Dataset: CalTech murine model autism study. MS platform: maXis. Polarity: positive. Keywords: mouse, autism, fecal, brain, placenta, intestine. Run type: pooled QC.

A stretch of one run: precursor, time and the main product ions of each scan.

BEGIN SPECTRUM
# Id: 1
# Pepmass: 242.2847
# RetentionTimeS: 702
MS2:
242.2824 1.000
184.8865 0.122
197.9946 0.065
133.9767 0.062
133.9579 0.056
240.2306 0.053
75.0102 0.044
END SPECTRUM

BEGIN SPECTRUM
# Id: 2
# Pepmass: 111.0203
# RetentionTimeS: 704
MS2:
88.0044 1.000
98.0062 0.726
106.0154 0.631
78.9997 0.333
89.0055 0.298
97.0096 0.286
109.0214 0.274
END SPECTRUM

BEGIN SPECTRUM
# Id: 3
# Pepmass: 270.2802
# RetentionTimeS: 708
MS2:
270.2818 1.000
135.0026 0.168
169.0791 0.128
268.2528 0.128
254.2519 0.115
123.0520 0.094
104.0457 0.084
124.0852 0.081
195.1307 0.071
230.1468 0.067
153.0936 0.064
227.0827 0.064
262.7779 0.047
END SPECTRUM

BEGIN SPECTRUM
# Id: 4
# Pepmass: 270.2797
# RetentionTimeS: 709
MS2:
270.2835 1.000
226.2487 0.126
123.0847 0.105
84.0535 0.099
126.1350 0.099
134.9999 0.099
268.2618 0.071
190.0933 0.065
252.0940 0.041
END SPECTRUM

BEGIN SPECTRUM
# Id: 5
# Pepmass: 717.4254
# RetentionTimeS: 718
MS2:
497.2804 1.000
717.4296 0.769
579.5306 0.312
184.0720 0.289
498.2802 0.273
193.1558 0.201
575.5053 0.156
580.5251 0.145
499.2884 0.141
495.2712 0.103
146.9830 0.090
442.2185 0.090
576.5032 0.083
577.5320 0.083
95.0902 0.079
267.2786 0.073
441.2117 0.066
579.5877 0.066
END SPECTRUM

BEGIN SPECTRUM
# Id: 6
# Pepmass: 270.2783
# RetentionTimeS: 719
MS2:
270.2806 1.000
196.9754 0.131
98.1055 0.111
END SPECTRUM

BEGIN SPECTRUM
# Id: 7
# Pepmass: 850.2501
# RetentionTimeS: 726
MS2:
371.1013 1.000
355.0685 0.888
299.0608 0.426
445.1218 0.425
285.0113 0.389
850.2469 0.290
359.0301 0.211
372.1010 0.205
223.0643 0.202
373.1007 0.192
446.1237 0.191
281.0530 0.174
429.0942 0.174
356.0678 0.172
815.2133 0.155
357.0655 0.149
149.0429 0.122
286.0086 0.120
END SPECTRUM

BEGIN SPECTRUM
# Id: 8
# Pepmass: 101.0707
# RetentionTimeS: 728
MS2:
101.0701 1.000
97.9994 0.109
END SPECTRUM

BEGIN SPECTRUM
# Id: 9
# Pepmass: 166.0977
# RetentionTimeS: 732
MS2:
166.0990 1.000
124.0838 0.449
83.0592 0.164
120.0775 0.144
122.0673 0.111
150.0642 0.095
125.0924 0.092
148.0902 0.085
125.0688 0.075
112.1027 0.072
80.9410 0.049
END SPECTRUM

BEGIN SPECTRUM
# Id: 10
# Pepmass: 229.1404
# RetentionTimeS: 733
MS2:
229.1423 1.000
163.9659 0.190
188.1151 0.147
203.1297 0.098
130.0784 0.095
188.9435 0.085
201.0891 0.085
214.0837 0.082
162.9943 0.075
186.9843 0.075
168.0728 0.072
211.1111 0.069
156.0877 0.059
END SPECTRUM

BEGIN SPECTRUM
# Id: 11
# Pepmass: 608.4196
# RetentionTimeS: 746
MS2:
608.4177 1.000
323.2174 0.068
308.2912 0.059
270.1620 0.056
605.3877 0.056
410.2498 0.053
193.0919 0.051
217.0523 0.049
585.5637 0.049
311.2892 0.046
237.1417 0.045
249.2006 0.043
314.6837 0.043
123.1178 0.042
565.5735 0.040
606.3405 0.040
115.9650 0.037
427.3135 0.037
END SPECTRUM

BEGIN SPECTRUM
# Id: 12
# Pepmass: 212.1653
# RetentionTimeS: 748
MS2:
212.1667 1.000
130.0873 0.722
149.8929 0.174
129.0521 0.169
176.0299 0.124
195.1500 0.124
210.1622 0.109
195.1202 0.104
END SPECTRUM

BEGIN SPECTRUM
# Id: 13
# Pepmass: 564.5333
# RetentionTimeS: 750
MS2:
262.2529 1.000
546.5234 0.820
547.5250 0.301
263.2545 0.289
528.5186 0.192
250.2528 0.121
280.2678 0.109
264.2653 0.105
561.3310 0.099
561.3859 0.068
562.3243 0.060
282.2726 0.052
548.5355 0.050
179.0671 0.049
529.5238 0.044
546.4596 0.044
516.5196 0.043
93.1065 0.039
END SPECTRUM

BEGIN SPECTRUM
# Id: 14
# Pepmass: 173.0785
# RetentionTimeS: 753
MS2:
173.0774 1.000
133.9297 0.155
87.0437 0.097
151.9459 0.072
131.9318 0.069
113.0767 0.065
149.9368 0.052
END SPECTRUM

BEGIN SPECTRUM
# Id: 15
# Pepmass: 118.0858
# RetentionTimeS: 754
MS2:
118.0850 1.000
75.0586 0.124
END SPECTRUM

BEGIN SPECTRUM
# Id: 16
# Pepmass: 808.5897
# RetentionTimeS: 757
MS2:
184.0737 1.000
808.5877 0.451
805.5582 0.126
754.5312 0.098
146.9818 0.095
695.4630 0.080
804.5526 0.061
185.0735 0.059
806.5599 0.056
621.4786 0.049
571.4736 0.041
599.5130 0.030
749.5034 0.029
755.5430 0.028
622.5148 0.024
745.4807 0.024
747.4702 0.023
754.9380 0.023
END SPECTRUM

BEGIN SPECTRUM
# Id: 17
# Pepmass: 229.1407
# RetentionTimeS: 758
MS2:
229.1394 1.000
148.0853 0.151
163.9676 0.061
211.1363 0.058
182.9539 0.056
144.9981 0.051
132.9900 0.049
204.9930 0.049
211.0926 0.049
190.1268 0.047
185.1231 0.040
145.9543 0.037
END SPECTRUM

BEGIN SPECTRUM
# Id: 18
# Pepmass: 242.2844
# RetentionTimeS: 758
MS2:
242.2862 1.000
184.8835 0.146
213.1432 0.116
187.2269 0.091
158.9577 0.087
221.0059 0.087
221.9562 0.062
91.9917 0.051
161.1439 0.051
END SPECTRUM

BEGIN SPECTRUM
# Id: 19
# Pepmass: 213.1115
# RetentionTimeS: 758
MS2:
130.0849 1.000
213.1101 0.565
170.1897 0.149
131.0933 0.113
83.0809 0.070
110.0986 0.062
131.9341 0.062
97.0993 0.051
136.0856 0.049
132.0688 0.047
171.1931 0.045
96.0814 0.036
END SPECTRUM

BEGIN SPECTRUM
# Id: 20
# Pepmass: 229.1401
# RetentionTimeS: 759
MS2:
229.1416 1.000
121.0771 0.120
211.1238 0.099
213.1179 0.091
142.9838 0.080
181.9773 0.075
130.0649 0.072
182.9865 0.070
163.9584 0.067
193.1606 0.056
146.9503 0.045
119.9727 0.040
207.8829 0.037
END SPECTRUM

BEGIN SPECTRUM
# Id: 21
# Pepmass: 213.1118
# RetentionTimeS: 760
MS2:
130.0860 1.000
213.1142 0.916
170.1911 0.435
100.1109 0.142
85.0840 0.131
97.0973 0.108
197.1111 0.108
131.0873 0.100
145.0426 0.085
111.1169 0.050
196.1295 0.050
END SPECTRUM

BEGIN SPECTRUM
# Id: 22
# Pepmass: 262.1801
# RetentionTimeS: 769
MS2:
262.1782 1.000
82.9426 0.067
166.1409 0.063
205.0217 0.061
135.0013 0.057
259.8839 0.051
128.0658 0.048
161.0977 0.040
206.8827 0.040
146.0704 0.038
235.8945 0.034
164.0738 0.028
190.0927 0.026
END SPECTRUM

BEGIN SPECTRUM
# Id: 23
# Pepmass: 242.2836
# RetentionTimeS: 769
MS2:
242.2856 1.000
222.0972 0.110
107.9665 0.101
151.9851 0.076
101.0714 0.073
80.9472 0.064
213.1368 0.061
214.1309 0.061
110.0839 0.055
184.8904 0.052
END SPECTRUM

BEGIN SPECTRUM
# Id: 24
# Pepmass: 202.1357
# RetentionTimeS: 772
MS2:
202.1346 1.000
122.0602 0.317
120.0568 0.222
161.0936 0.209
80.9480 0.191
159.9721 0.165
84.0572 0.148
134.0182 0.148
121.0589 0.139
125.0933 0.122
122.0438 0.104
136.1447 0.091
164.9256 0.091
177.9810 0.087
161.9714 0.074
162.0854 0.074
176.9787 0.074
82.9452 0.070
END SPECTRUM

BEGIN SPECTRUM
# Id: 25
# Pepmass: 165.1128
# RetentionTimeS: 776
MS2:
165.1152 1.000
124.0851 0.745
81.0407 0.111
83.0600 0.104
122.0724 0.096
80.9473 0.093
148.0798 0.093
109.0748 0.085
97.0737 0.067
END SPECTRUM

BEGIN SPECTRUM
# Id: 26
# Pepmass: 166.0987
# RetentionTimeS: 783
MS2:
166.0974 1.000
124.0844 0.712
80.9484 0.178
83.0622 0.154
125.0742 0.137
148.0921 0.134
164.1159 0.103
147.0907 0.058
END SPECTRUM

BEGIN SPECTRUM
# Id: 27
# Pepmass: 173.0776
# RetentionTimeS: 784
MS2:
173.0769 1.000
113.0753 0.137
149.9379 0.043
END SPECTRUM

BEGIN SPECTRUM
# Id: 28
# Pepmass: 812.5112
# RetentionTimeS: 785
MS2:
812.5108 1.000
184.0717 0.194
809.5731 0.119
808.5842 0.101
754.5330 0.085
167.9830 0.076
696.4628 0.072
463.2230 0.064
809.3746 0.062
529.2501 0.047
695.4691 0.047
185.0758 0.046
104.9220 0.045
627.5570 0.043
349.1950 0.042
464.2374 0.042
673.5120 0.042
219.2070 0.036
END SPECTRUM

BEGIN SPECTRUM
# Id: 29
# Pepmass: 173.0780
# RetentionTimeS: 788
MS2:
173.0788 1.000
88.0485 0.147
87.0418 0.098
149.9365 0.094
100.0719 0.057
END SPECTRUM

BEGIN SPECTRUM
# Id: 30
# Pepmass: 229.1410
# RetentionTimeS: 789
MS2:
229.1418 1.000
163.9624 0.207
119.9749 0.167
145.9527 0.102
186.9823 0.076
211.1225 0.076
148.0892 0.074
161.0100 0.074
80.9481 0.071
226.2458 0.068
130.0855 0.062
189.1095 0.059
151.0098 0.048
187.9840 0.045
END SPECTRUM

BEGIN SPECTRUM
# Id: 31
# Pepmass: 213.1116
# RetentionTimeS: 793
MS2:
130.0847 1.000
213.1127 0.733
84.0842 0.099
112.1102 0.095
171.0881 0.080
195.1321 0.073
128.1061 0.069
170.1939 0.065
END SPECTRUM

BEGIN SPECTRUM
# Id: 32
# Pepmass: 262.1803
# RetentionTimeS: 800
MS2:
262.1816 1.000
189.0873 0.090
95.9795 0.083
135.0060 0.067
196.8653 0.063
127.0764 0.061
256.8892 0.061
122.0575 0.060
192.8714 0.060
163.0726 0.054
171.9936 0.054
206.1205 0.054
221.8918 0.051
227.0326 0.051
123.0408 0.049
221.1685 0.049
179.1038 0.047
170.9924 0.045
END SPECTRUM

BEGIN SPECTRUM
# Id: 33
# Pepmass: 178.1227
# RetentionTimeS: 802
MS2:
178.1244 1.000
119.0477 0.281
116.9718 0.114
91.0536 0.099
162.1111 0.099
154.9356 0.084
END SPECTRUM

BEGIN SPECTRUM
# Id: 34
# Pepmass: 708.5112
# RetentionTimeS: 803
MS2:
708.5065 1.000
663.4525 0.935
495.2660 0.730
184.0737 0.718
551.3262 0.687
607.3893 0.631
706.5362 0.514
439.2056 0.504
496.2661 0.376
664.4635 0.336
608.3987 0.247
552.3321 0.204
383.1391 0.143
327.0797 0.134
705.4524 0.108
384.1590 0.100
251.0474 0.080
609.3890 0.075
END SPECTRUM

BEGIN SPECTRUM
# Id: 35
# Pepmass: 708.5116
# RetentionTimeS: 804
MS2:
184.0740 1.000
708.5088 0.867
663.4577 0.837
495.2623 0.678
607.3920 0.650
551.3268 0.581
608.3969 0.539
439.2042 0.531
706.5367 0.319
383.1411 0.291
664.4545 0.281
552.3323 0.246
496.2683 0.186
588.5316 0.166
589.5451 0.164
440.2057 0.145
328.0878 0.122
704.9919 0.106
END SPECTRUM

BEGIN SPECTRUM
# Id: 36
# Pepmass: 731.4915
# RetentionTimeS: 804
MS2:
184.0737 1.000
687.4445 0.786
686.4398 0.470
688.4442 0.121
731.4892 0.096
125.0005 0.063
729.5291 0.050
146.9836 0.045
728.5301 0.043
607.3939 0.037
728.4705 0.033
727.9800 0.030
545.4537 0.030
185.0791 0.027
685.4305 0.025
669.4500 0.024
439.1983 0.023
689.4526 0.022
END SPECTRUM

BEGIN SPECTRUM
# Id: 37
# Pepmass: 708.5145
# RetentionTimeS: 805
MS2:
708.5153 1.000
184.0733 0.804
495.2671 0.589
663.4556 0.580
607.3895 0.551
551.3282 0.419
706.5392 0.414
439.2000 0.356
588.5340 0.198
664.4583 0.175
608.3898 0.165
496.2619 0.151
552.3340 0.137
589.5282 0.121
383.1446 0.113
665.4502 0.074
497.2816 0.066
251.0457 0.064
END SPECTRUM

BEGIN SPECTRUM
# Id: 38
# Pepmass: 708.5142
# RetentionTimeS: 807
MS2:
184.0727 1.000
708.5172 0.968
663.4548 0.724
607.3904 0.633
495.2610 0.619
551.3319 0.448
664.4589 0.325
706.5428 0.320
588.5223 0.264
383.1436 0.232
608.3951 0.220
496.2641 0.202
439.2000 0.199
552.3260 0.197
440.2006 0.160
706.4606 0.144
665.4579 0.128
705.4611 0.116
END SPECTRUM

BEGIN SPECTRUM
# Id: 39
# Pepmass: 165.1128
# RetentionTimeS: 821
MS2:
165.1148 1.000
124.0818 0.152
121.9765 0.131
84.0553 0.099
150.0759 0.099
120.0775 0.095
123.0979 0.085
135.0921 0.078
82.0664 0.074
125.0846 0.074
119.9744 0.064
END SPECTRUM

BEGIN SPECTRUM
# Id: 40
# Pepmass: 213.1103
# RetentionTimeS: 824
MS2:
130.0863 1.000
213.1112 0.600
97.0996 0.125
131.0878 0.084
119.0582 0.067
96.9204 0.050
END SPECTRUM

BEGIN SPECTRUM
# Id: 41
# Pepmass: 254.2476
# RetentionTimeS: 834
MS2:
254.2495 1.000
196.8673 0.328
172.0878 0.222
85.1013 0.202
249.0469 0.197
83.0878 0.187
153.9376 0.167
213.9411 0.141
138.9098 0.126
187.1052 0.121
213.2444 0.111
124.0464 0.081
212.2429 0.081
123.0409 0.076
END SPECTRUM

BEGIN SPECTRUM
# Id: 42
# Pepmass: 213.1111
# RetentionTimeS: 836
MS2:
213.1127 1.000
130.0841 0.683
131.0885 0.167
148.9537 0.105
171.9347 0.085
170.1919 0.082
154.1644 0.054
173.0441 0.054
112.0935 0.040
153.1417 0.037
END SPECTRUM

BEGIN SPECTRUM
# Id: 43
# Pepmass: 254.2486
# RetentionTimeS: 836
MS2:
254.2492 1.000
172.0931 0.172
87.0468 0.137
85.1021 0.112
195.1779 0.103
214.2384 0.103
114.0874 0.086
80.9467 0.069
135.9541 0.060
END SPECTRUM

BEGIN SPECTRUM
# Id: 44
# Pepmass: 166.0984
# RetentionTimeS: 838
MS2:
166.1010 1.000
124.0874 0.318
138.0897 0.167
125.0754 0.157
83.0616 0.147
148.0891 0.147
156.0024 0.071
END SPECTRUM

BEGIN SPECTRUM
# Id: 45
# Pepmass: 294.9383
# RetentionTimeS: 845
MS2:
90.9760 1.000
226.9511 0.604
158.9618 0.421
178.1202 0.129
138.0605 0.125
151.0970 0.121
293.2259 0.117
168.0373 0.112
195.0989 0.104
210.0866 0.104
254.2878 0.104
142.1189 0.100
293.1694 0.100
240.0842 0.092
293.1956 0.092
179.0525 0.088
293.1483 0.088
277.2212 0.083
END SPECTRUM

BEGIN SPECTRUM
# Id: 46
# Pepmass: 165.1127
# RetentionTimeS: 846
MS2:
165.1097 1.000
124.0843 0.168
148.0876 0.148
149.0717 0.142
123.0673 0.094
121.9689 0.071
83.0624 0.068
107.0637 0.068
136.0545 0.068
137.9819 0.068
122.9621 0.058
END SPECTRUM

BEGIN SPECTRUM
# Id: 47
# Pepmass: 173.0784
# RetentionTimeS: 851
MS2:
173.0783 1.000
148.9781 0.079
158.0655 0.068
131.9276 0.054
149.9404 0.051
END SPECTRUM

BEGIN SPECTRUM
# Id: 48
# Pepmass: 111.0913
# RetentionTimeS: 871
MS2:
111.0931 1.000
97.0092 0.302
109.0211 0.201
82.9360 0.183
91.0076 0.172
100.0129 0.166
101.8537 0.089
END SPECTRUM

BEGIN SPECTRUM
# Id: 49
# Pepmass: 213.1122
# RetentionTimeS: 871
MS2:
130.0854 1.000
213.1123 0.879
132.0878 0.080
131.0898 0.070
195.1295 0.054
114.1252 0.050
172.9575 0.048
176.0455 0.042
170.1875 0.038
END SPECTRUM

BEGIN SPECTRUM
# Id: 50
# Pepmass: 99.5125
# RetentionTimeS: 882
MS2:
97.0105 1.000
88.0047 0.468
98.0095 0.384
96.0108 0.289
87.0019 0.221
78.9989 0.145
89.0041 0.118
93.0027 0.095
75.9334 0.080
END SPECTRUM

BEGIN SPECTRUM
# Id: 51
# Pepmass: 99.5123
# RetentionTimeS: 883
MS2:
97.0096 1.000
87.0039 0.377
98.0074 0.347
88.0040 0.247
96.0077 0.167
78.9973 0.116
84.0008 0.073
87.0679 0.073
74.9289 0.061
87.0966 0.059
77.9971 0.052
93.9573 0.050
89.9532 0.040
92.9468 0.031
END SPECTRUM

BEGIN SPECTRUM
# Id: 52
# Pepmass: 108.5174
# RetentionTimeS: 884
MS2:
96.0093 1.000
87.0022 0.932
95.0097 0.243
98.0137 0.241
97.9530 0.105
97.0055 0.093
86.0097 0.090
88.0022 0.085
86.9509 0.063
105.0131 0.060
99.9462 0.038
END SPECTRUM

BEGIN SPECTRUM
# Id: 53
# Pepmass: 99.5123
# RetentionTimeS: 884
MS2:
97.0097 1.000
87.0042 0.646
96.0101 0.566
88.0053 0.481
98.0068 0.153
93.0029 0.122
79.0015 0.113
74.9383 0.096
97.0558 0.062
79.9990 0.061
90.9506 0.045
87.0581 0.040
89.0051 0.034
92.9475 0.031
81.9394 0.025
END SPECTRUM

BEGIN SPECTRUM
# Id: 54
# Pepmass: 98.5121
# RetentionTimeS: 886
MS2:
96.0100 1.000
87.0044 0.771
97.0097 0.326
88.0044 0.159
95.0115 0.141
86.0076 0.106
78.9987 0.052
77.9976 0.051
91.9490 0.034
82.9981 0.031
84.0019 0.027
79.0197 0.025
END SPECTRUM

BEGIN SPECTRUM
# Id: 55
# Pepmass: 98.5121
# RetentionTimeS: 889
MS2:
87.0042 1.000
96.0096 0.949
95.0121 0.150
97.0089 0.127
86.0093 0.106
77.9986 0.098
76.1096 0.030
87.0757 0.028
88.0061 0.025
89.9410 0.025
END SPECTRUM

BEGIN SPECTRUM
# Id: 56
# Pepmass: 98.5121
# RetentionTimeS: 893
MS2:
87.0044 1.000
96.0097 0.739
77.9987 0.185
90.9470 0.128
97.0106 0.125
86.0078 0.090
95.0084 0.082
82.9954 0.032
88.0024 0.030
88.0178 0.027
88.9537 0.024
END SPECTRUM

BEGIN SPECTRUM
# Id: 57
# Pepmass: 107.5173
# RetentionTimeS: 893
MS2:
86.0053 1.000
95.0108 0.722
93.0075 0.315
93.0206 0.287
94.9709 0.259
75.0023 0.222
88.9318 0.222
END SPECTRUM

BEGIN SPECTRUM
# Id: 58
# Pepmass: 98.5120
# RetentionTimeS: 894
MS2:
87.0041 1.000
96.0093 0.754
86.0073 0.115
77.9992 0.086
90.9476 0.076
97.0096 0.067
95.0130 0.043
87.1187 0.021
END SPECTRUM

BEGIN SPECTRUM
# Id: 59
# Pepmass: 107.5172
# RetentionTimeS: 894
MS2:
95.0116 1.000
93.0198 0.545
86.0045 0.485
75.0121 0.439
96.0696 0.439
96.0111 0.394
87.0006 0.379
105.9327 0.364
74.9447 0.303
98.0139 0.303
87.9063 0.182
END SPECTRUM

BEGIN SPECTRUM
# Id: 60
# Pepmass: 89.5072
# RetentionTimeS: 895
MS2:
87.0040 1.000
86.0072 0.097
77.9997 0.079
END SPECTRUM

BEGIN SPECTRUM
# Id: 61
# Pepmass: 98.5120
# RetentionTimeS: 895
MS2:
87.0041 1.000
96.0092 0.936
77.9990 0.108
90.9479 0.094
95.0112 0.069
86.0056 0.065
97.0101 0.055
90.0071 0.035
77.0011 0.033
86.9596 0.024
87.1071 0.023
93.8963 0.022
END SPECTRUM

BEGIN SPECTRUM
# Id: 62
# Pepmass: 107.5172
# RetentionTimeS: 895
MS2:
87.0047 1.000
86.0068 0.553
97.9515 0.415
95.0109 0.351
88.9557 0.309
75.0115 0.298
88.9328 0.277
93.0041 0.117
END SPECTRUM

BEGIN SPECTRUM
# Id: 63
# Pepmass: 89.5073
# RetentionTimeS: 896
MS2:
87.0042 1.000
86.0060 0.092
77.9986 0.069
END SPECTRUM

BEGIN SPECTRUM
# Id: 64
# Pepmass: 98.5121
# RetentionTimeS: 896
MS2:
96.0098 1.000
87.0043 0.931
86.0065 0.130
90.9476 0.087
77.9984 0.087
95.0117 0.081
97.0096 0.042
87.0616 0.022
88.0680 0.021
END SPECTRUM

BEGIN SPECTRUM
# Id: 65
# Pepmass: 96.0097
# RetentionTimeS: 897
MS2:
87.0052 1.000
96.0097 0.488
86.0071 0.385
77.9994 0.116
90.9476 0.087
87.0830 0.054
83.0395 0.053
84.0380 0.050
94.0661 0.043
88.0100 0.040
END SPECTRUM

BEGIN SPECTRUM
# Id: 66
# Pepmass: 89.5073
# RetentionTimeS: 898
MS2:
87.0043 1.000
78.0002 0.115
86.0058 0.066
88.0066 0.027
79.0007 0.027
END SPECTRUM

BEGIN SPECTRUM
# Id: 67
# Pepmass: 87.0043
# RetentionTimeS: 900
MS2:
87.0045 1.000
78.0001 0.177
84.9602 0.106
77.0003 0.013
82.9967 0.009
81.9380 0.008
END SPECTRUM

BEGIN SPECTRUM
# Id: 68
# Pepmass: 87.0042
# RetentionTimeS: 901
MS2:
87.0047 1.000
77.9993 0.128
84.9611 0.041
81.9366 0.018
75.9988 0.014
78.9996 0.012
84.0480 0.010
END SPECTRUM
